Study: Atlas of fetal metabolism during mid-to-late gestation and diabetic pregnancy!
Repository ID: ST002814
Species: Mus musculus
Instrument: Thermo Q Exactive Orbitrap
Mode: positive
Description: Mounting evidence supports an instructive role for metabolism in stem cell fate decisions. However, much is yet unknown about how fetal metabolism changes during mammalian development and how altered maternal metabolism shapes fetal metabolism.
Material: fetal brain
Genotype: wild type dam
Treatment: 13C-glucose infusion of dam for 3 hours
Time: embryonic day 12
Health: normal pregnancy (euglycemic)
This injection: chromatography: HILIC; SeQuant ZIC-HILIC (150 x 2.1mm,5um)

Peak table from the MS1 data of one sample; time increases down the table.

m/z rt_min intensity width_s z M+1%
166.0917 3.96 9.5e4 23 - -
114.0336 3.96 5.8e4 26 - -
181.0524 3.96 5.1e4 35 - -
447.3573 3.96 4.8e4 26 1 27
215.0939 3.96 4.6e4 125 - -
166.1142 3.96 4.5e4 16 - -
166.0552 3.96 4.4e4 19 - -
131.0491 3.96 3.7e4 19 - -
120.0459 3.96 3.4e4 23 - -
166.0972 3.96 3.3e4 39 - -
204.0415 3.96 3.2e4 16 - -
218.1021 3.96 2.7e4 86 - -
149.0805 3.96 2.5e4 32 - -
355.0925 3.96 2.5e4 16 - -
207.1126 3.96 2.4e4 23 - -
138.0548 3.96 1.9e4 48 - -
339.1403 3.96 1.9e4 16 - -
548.2952 3.96 1.8e4 16 - -
333.1104 3.96 1.7e4 13 - -
254.1228 3.96 1.5e4 29 - -
171.0879 3.96 1.4e4 45 - -
171.1721 3.96 1.3e4 23 - -
218.0531 3.96 1.3e4 25 - -
169.0356 3.96 1.2e4 25 - -
113.0599 3.96 1.2e4 32 - -
166.0620 4.01 2.3e5 19 1 10
166.1096 4.01 2.0e5 23 1 9
241.1540 4.01 1.9e5 153 - -
331.1641 4.01 1.6e5 19 1 32
228.2317 4.01 1.6e5 42 1 14
166.0786 4.01 1.5e5 19 - -
166.0802 4.01 1.5e5 13 - -
404.2170 4.01 1.3e5 23 1 24
212.1262 4.01 1.1e5 32 - -
212.0588 4.01 1.1e5 32 - -
167.0833 4.01 8.9e4 19 - -
188.0677 4.01 8.1e4 23 - -
210.0499 4.01 7.9e4 26 - -
103.0545 4.01 6.9e4 23 - -
166.1159 4.01 6.5e4 19 - -
149.0595 4.01 6.0e4 23 - -
190.0860 4.01 5.1e4 23 - -
174.0757 4.01 5.0e4 55 - -
382.1994 4.01 4.4e4 105 - -
166.0576 4.01 3.9e4 19 - -
336.1912 4.01 3.9e4 26 - -
380.1903 4.01 3.2e4 58 - -
326.1450 4.01 2.9e4 42 - -
244.0629 4.01 2.8e4 19 - -
77.0384 4.01 2.3e4 16 - -
269.1490 4.01 2.2e4 16 - -
352.1229 4.01 2.0e4 39 - -
91.0540 4.01 1.8e4 29 - -
262.1924 4.01 1.5e4 26 - -
405.1988 4.01 1.3e4 26 - -
212.0619 4.07 1.1e5 42 - -
166.0955 4.07 6.2e4 23 - -
413.1227 4.07 4.9e4 48 - -
526.2173 4.07 4.3e4 19 - -
472.1801 4.07 3.1e4 16 - -
158.0960 4.07 2.6e4 35 - -
361.1382 4.07 2.6e4 42 - -
324.1280 4.07 2.6e4 39 - -
126.0661 4.07 2.1e4 71 - -
437.1688 4.07 2.0e4 16 - -
236.1123 4.07 2.0e4 70 - -
278.1864 4.07 1.8e4 45 - -
215.1023 4.07 1.6e4 106 - -
332.1443 4.07 1.6e4 16 - -
104.0594 4.07 1.4e4 67 - -
275.1230 4.07 1.2e4 23 - -
184.1176 4.12 1.1e5 29 - -
227.1384 4.12 4.3e4 48 - -
212.1366 4.12 3.4e4 115 - -
212.1084 4.12 3.3e4 67 - -
164.0373 4.12 3.3e4 29 - -
239.1018 4.12 2.9e4 23 - -
329.0833 4.12 2.3e4 26 - -
573.1721 4.12 2.1e4 32 - -
248.0634 4.12 2.0e4 26 - -
478.1453 4.12 2.0e4 26 - -
330.0588 4.12 1.9e4 32 - -
168.1226 4.12 1.3e4 16 - -
185.0919 4.12 1.3e4 42 - -
304.2473 4.12 1.2e4 13 - -
137.1323 4.12 1.2e4 35 - -
150.0759 4.17 1.1e5 29 - -
148.0602 4.17 1.0e5 45 - -
189.0729 4.17 6.5e4 29 - -
240.1419 4.17 5.7e4 150 - -
137.0260 4.17 3.6e4 13 - -
139.0977 4.17 3.3e4 16 - -
302.1588 4.17 2.8e4 13 - -
245.0763 4.17 2.7e4 26 - -
242.1574 4.17 2.6e4 124 - -
212.1173 4.17 2.5e4 20 - -
167.0368 4.17 2.4e4 26 - -
269.0736 4.17 1.8e4 23 - -
166.0500 4.17 1.5e4 23 - -
164.0737 4.17 1.3e4 20 - -
362.0849 4.23 1.6e5 36 1 16
158.0810 4.23 9.2e4 125 - -
119.0703 4.23 7.2e4 20 - -
258.0803 4.23 6.2e4 23 - -
200.1278 4.23 5.4e4 51 - -
159.0624 4.23 4.7e4 20 - -
252.1243 4.23 4.6e4 23 - -
250.1039 4.23 4.5e4 17 - -
231.1074 4.23 3.8e4 29 - -
122.0812 4.23 3.2e4 121 - -
178.0608 4.23 3.2e4 26 - -
267.1332 4.23 2.6e4 48 - -
212.0525 4.23 2.3e4 112 - -
101.0600 4.23 2.3e4 20 - -
257.1683 4.23 1.8e4 67 - -
247.0919 4.23 1.7e4 19 - -
146.0445 4.23 1.6e4 13 - -
230.1038 4.23 1.5e4 13 - -
148.0964 4.28 6.4e4 29 - -
137.0892 4.28 5.6e4 26 - -
137.0273 4.28 5.2e4 19 - -
601.3324 4.28 3.3e4 36 - -
362.1196 4.28 2.1e4 13 - -
254.1396 4.28 2.1e4 17 - -
255.1337 4.28 2.0e4 29 - -
417.1965 4.28 1.7e4 29 - -
208.0978 4.28 1.7e4 19 - -
194.0479 4.28 1.6e4 16 - -
147.0760 4.28 1.3e4 32 - -
212.0133 4.33 1.4e5 19 - -
138.0427 4.33 1.1e5 26 - -
265.1387 4.33 1.0e5 32 - -
212.0841 4.33 9.9e4 122 - -
212.0864 4.33 9.0e4 106 - -
144.0559 4.33 7.5e4 32 - -
307.1504 4.33 5.1e4 38 - -
268.1745 4.33 4.5e4 19 - -
154.0720 4.33 4.1e4 19 - -
212.0811 4.33 3.8e4 102 - -
85.0265 4.33 2.7e4 35 - -
178.0858 4.33 2.0e4 29 - -
171.0532 4.33 1.6e4 74 - -
212.1052 4.39 8.9e4 61 - -
212.1117 4.39 7.1e4 19 - -
132.1110 4.39 6.9e4 19 - -
132.0938 4.39 5.2e4 32 - -
137.0401 4.39 5.2e4 19 - -
129.1023 4.39 5.1e4 16 - -
137.0511 4.39 4.5e4 19 - -
144.0955 4.39 4.5e4 19 - -
144.1195 4.39 4.0e4 29 - -
298.1850 4.39 3.1e4 23 - -
175.9985 4.39 2.7e4 20 - -
84.0810 4.39 1.9e4 26 - -
201.1231 4.39 1.8e4 55 - -
200.0540 4.39 1.5e4 23 - -
162.0212 4.39 1.4e4 23 - -
226.1068 4.39 1.3e4 64 - -
113.0541 4.39 1.2e4 16 - -
217.0678 4.44 2.2e5 35 - -
192.0651 4.44 1.9e5 29 1 15
168.0764 4.44 1.5e5 32 1 13
258.1078 4.44 1.0e5 32 - -
200.2371 4.44 1.0e5 39 1 15
307.0926 4.44 6.4e4 20 - -
222.1070 4.44 5.8e4 26 - -
239.1059 4.44 4.9e4 19 - -
173.1281 4.44 4.5e4 38 - -
326.1803 4.44 4.3e4 20 - -
350.1911 4.44 4.2e4 29 - -
176.0655 4.44 4.1e4 29 - -
269.1366 4.44 3.4e4 23 - -
258.0942 4.44 3.3e4 26 - -
416.2049 4.44 3.1e4 20 - -
212.0737 4.44 3.1e4 74 - -
137.0290 4.44 3.0e4 23 - -
350.1434 4.44 3.0e4 26 - -
253.1286 4.44 2.8e4 36 - -
140.0704 4.44 2.8e4 23 - -
285.1106 4.44 2.8e4 13 - -
196.0801 4.44 2.7e4 67 - -
174.0546 4.44 2.4e4 20 - -
263.1958 4.44 2.2e4 16 - -
231.0735 4.50 2.1e5 26 1 11
130.0497 4.50 1.8e5 44 1 12
370.2325 4.50 1.8e5 32 1 22
204.1078 4.50 1.5e5 38 - -
205.1204 4.50 1.5e5 13 - -
85.0280 4.50 1.4e5 13 - -
186.0870 4.50 1.1e5 35 - -
198.0869 4.50 8.7e4 29 - -
420.1786 4.50 7.9e4 29 - -
197.0779 4.50 4.9e4 19 - -
144.0961 4.50 4.6e4 19 - -
255.2173 4.50 4.5e4 23 - -
413.3723 4.50 4.2e4 26 - -
210.0786 4.50 4.0e4 29 - -
256.0961 4.50 3.7e4 32 - -
137.0617 4.50 3.6e4 29 - -
197.1128 4.50 3.4e4 13 - -
413.1403 4.50 2.8e4 26 - -
273.0836 4.50 2.7e4 23 - -
145.0989 4.50 2.2e4 23 - -
184.0589 4.50 2.0e4 52 - -
444.2690 4.50 2.0e4 13 - -
244.1174 4.50 2.0e4 115 - -
141.1132 4.50 1.8e4 58 - -
129.0659 4.50 1.6e4 67 - -
345.1295 4.55 1.4e5 23 1 21
175.0013 4.55 1.3e5 35 - -
204.1444 4.55 1.1e5 25 - -
204.1039 4.55 1.0e5 35 - -
136.0755 4.55 6.3e4 29 - -
295.0654 4.55 6.3e4 29 - -
514.3109 4.55 5.5e4 25 - -
132.1124 4.55 5.4e4 26 - -
144.1464 4.55 5.2e4 29 - -
197.9806 4.55 3.9e4 32 - -
321.0411 4.55 2.9e4 22 - -
409.0671 4.55 2.8e4 23 - -
85.0282 4.60 1.9e5 25 - -
200.1756 4.60 1.8e5 19 - -
132.1059 4.60 1.2e5 38 - -
102.0664 4.60 9.8e4 28 - -
342.3104 4.60 8.6e4 22 - -
145.0493 4.60 8.6e4 28 - -
190.0820 4.60 7.9e4 25 - -
122.0690 4.60 6.7e4 31 - -
126.0775 4.60 5.5e4 16 - -
206.1693 4.60 3.6e4 16 - -
322.1595 4.60 2.0e4 20 - -
186.1122 4.66 1.7e5 31 - -
164.0915 4.66 1.1e5 79 - -
187.1074 4.66 1.1e5 28 - -
206.1628 4.66 9.4e4 19 - -
241.0789 4.66 7.6e4 35 - -
102.0910 4.66 4.9e4 31 - -
144.1487 4.66 4.4e4 29 - -
100.1116 4.66 3.3e4 31 - -
204.1612 4.71 1.4e5 25 - -
204.1416 4.71 8.8e4 35 - -
132.1087 4.71 6.7e4 41 - -
204.1677 4.71 6.2e4 19 - -
132.0808 4.71 5.4e4 54 - -
87.1002 4.71 4.9e4 38 - -
274.1752 4.71 3.4e4 98 - -
292.1492 4.71 2.9e4 25 - -
81.0452 4.71 1.6e4 143 - -
132.0851 4.76 1.9e5 37 - -
132.1170 4.76 1.6e5 25 - -
193.1543 4.76 9.3e4 22 - -
320.1807 4.76 6.4e4 25 - -
106.0864 4.76 3.8e4 28 - -
155.0447 4.76 3.7e4 37 - -
172.0600 4.76 2.8e4 28 - -
150.0765 4.81 1.6e5 18 - -
321.2011 4.81 1.1e5 22 - -
211.0684 4.81 1.1e5 25 - -
217.1176 4.81 7.8e4 38 - -
392.1472 4.81 6.4e4 31 - -
150.1056 4.87 1.9e5 31 - -
151.0576 4.87 1.4e5 28 - -
193.0944 4.87 1.3e5 83 - -
119.1229 4.87 6.8e4 34 - -
388.1889 4.87 6.8e4 31 - -
338.1370 4.87 5.1e4 15 - -
288.1909 4.87 4.9e4 28 - -
194.0219 4.87 4.9e4 28 - -
172.0398 4.87 4.6e4 15 - -
150.0330 4.87 4.5e4 31 - -
170.0420 4.87 3.9e4 28 - -
366.1861 4.87 2.9e4 15 - -
384.1416 4.87 2.8e4 12 - -
291.0693 4.92 1.1e5 28 - -
132.1196 4.92 7.4e4 44 - -
209.0683 4.92 5.4e4 79 - -
423.1816 4.92 5.2e4 105 - -
102.0553 4.92 5.2e4 25 - -
418.1378 4.92 4.4e4 25 - -
202.1184 4.92 4.3e4 37 - -
257.0736 4.92 4.2e4 12 - -
201.0867 4.92 3.7e4 21 - -
250.0914 4.92 2.9e4 22 - -
150.0517 4.97 1.3e5 22 - -
176.1391 4.97 1.0e5 34 - -
307.0428 4.97 5.5e4 25 - -
204.0428 4.97 5.1e4 22 - -
341.1345 4.97 4.8e4 25 - -
205.0641 4.97 4.2e4 25 - -
252.1619 4.97 4.0e4 28 - -
150.0457 4.97 3.2e4 18 - -
405.1973 4.97 2.4e4 47 - -
281.2659 4.97 1.8e4 34 - -
79.0217 5.02 1.8e5 230 - -
243.0525 5.02 1.7e5 22 - -
119.0161 5.02 1.6e5 22 - -
136.0424 5.02 1.3e5 22 - -
118.0659 5.02 9.3e4 34 - -
176.1279 5.02 8.1e4 34 - -
118.0554 5.02 6.6e4 28 - -
205.0184 5.02 5.3e4 25 - -
308.1594 5.02 4.6e4 22 - -
118.0617 5.02 4.6e4 25 - -
249.0603 5.02 4.3e4 22 - -
117.9791 5.02 4.1e4 25 - -
354.1469 5.02 4.0e4 15 - -
205.1065 5.02 4.0e4 28 - -
230.1492 5.02 3.1e4 22 - -
180.0863 5.02 2.8e4 31 - -
248.0454 5.02 2.5e4 28 - -
229.1541 5.07 1.5e5 25 - -
150.0789 5.07 1.4e5 25 - -
144.0805 5.07 1.1e5 19 - -
473.1769 5.07 8.0e4 22 - -
159.0914 5.07 7.2e4 25 - -
375.2015 5.07 5.2e4 25 - -
170.0597 5.07 4.8e4 22 - -
227.0633 5.07 4.6e4 28 - -
654.3291 5.07 2.5e4 64 - -
248.1921 5.07 1.8e4 12 - -
146.0598 5.12 1.7e5 25 - -
205.0815 5.12 8.7e4 31 - -
150.0364 5.12 7.8e4 16 - -
205.1748 5.12 5.6e4 25 - -
106.0501 5.12 5.2e4 31 - -
154.0440 5.12 3.8e4 70 - -
372.1503 5.12 3.6e4 28 - -
443.2273 5.12 3.2e4 22 - -
406.1806 5.12 3.1e4 47 - -
380.1904 5.12 2.7e4 70 - -
432.2362 5.12 2.7e4 57 - -
221.0916 5.12 2.6e4 19 - -
236.1123 5.12 1.9e4 28 - -
213.1228 5.17 2.0e5 89 - -
350.1023 5.17 1.5e5 19 - -
184.0713 5.17 1.3e5 25 - -
332.1460 5.17 7.7e4 22 - -
245.1602 5.17 7.2e4 25 - -
147.0761 5.17 5.3e4 57 - -
138.0976 5.17 3.5e4 19 - -
182.0479 5.17 3.4e4 22 - -
138.0725 5.17 2.7e4 25 - -
308.0901 5.17 2.6e4 67 - -
186.1234 5.17 2.6e4 32 - -
420.1962 5.17 2.2e4 28 - -
456.1027 5.17 1.9e4 25 - -
154.9898 5.17 1.5e4 35 - -
186.0759 5.17 1.4e4 32 - -
261.1438 5.23 2.1e5 28 1 8
405.1411 5.23 1.8e5 19 1 15
295.1281 5.23 1.3e5 25 1 15
218.0783 5.23 1.2e5 25 - -
434.1208 5.23 1.1e5 25 1 16
245.0157 5.23 5.8e4 28 - -
342.2012 5.23 4.3e4 25 - -
199.0632 5.23 3.5e4 22 - -
322.0517 5.23 2.5e4 16 - -
223.1283 5.23 2.2e4 16 - -
174.1122 5.23 2.0e4 28 - -
160.0602 5.23 1.9e4 22 - -
445.0595 5.23 1.8e4 19 - -
169.1333 5.23 1.6e4 32 - -
257.1236 5.23 1.6e4 16 - -
180.1015 5.23 1.5e4 35 - -
194.0479 5.28 1.6e5 25 - -
304.1146 5.28 1.0e5 19 - -
423.0777 5.28 6.6e4 19 - -
327.0071 5.28 5.1e4 47 - -
401.0959 5.28 5.0e4 16 - -
301.0106 5.28 3.8e4 25 - -
279.0289 5.28 3.4e4 13 - -
239.0075 5.28 3.2e4 22 - -
616.1750 5.28 3.2e4 76 - -
448.1815 5.28 2.7e4 16 - -
192.0499 5.28 2.6e4 29 - -
234.0967 5.28 2.5e4 22 - -
246.1330 5.28 2.4e4 41 - -
371.1568 5.28 2.2e4 16 - -
759.5691 5.28 2.0e4 29 - -
215.1385 5.28 1.8e4 48 - -
538.0941 5.28 1.7e4 19 - -
762.5892 5.28 1.4e4 35 - -
189.1481 5.28 1.3e4 35 - -
257.1681 5.28 1.3e4 32 - -
130.0860 5.33 2.2e5 50 - -
204.0861 5.33 7.4e4 47 - -
444.1365 5.33 6.6e4 13 - -
278.1338 5.33 4.0e4 25 - -
212.1368 5.33 3.9e4 54 - -
266.1227 5.33 3.1e4 41 - -
123.0552 5.33 2.6e4 38 - -
191.1104 5.33 2.5e4 47 - -
258.1190 5.33 2.4e4 25 - -
169.1220 5.33 1.8e4 32 - -
180.0442 5.33 1.6e4 22 - -
213.1592 5.33 1.5e4 29 - -
168.0652 5.33 1.5e4 35 - -
448.0843 5.33 1.4e4 29 - -
159.0649 5.33 1.4e4 25 - -
243.1367 5.33 1.4e4 19 - -
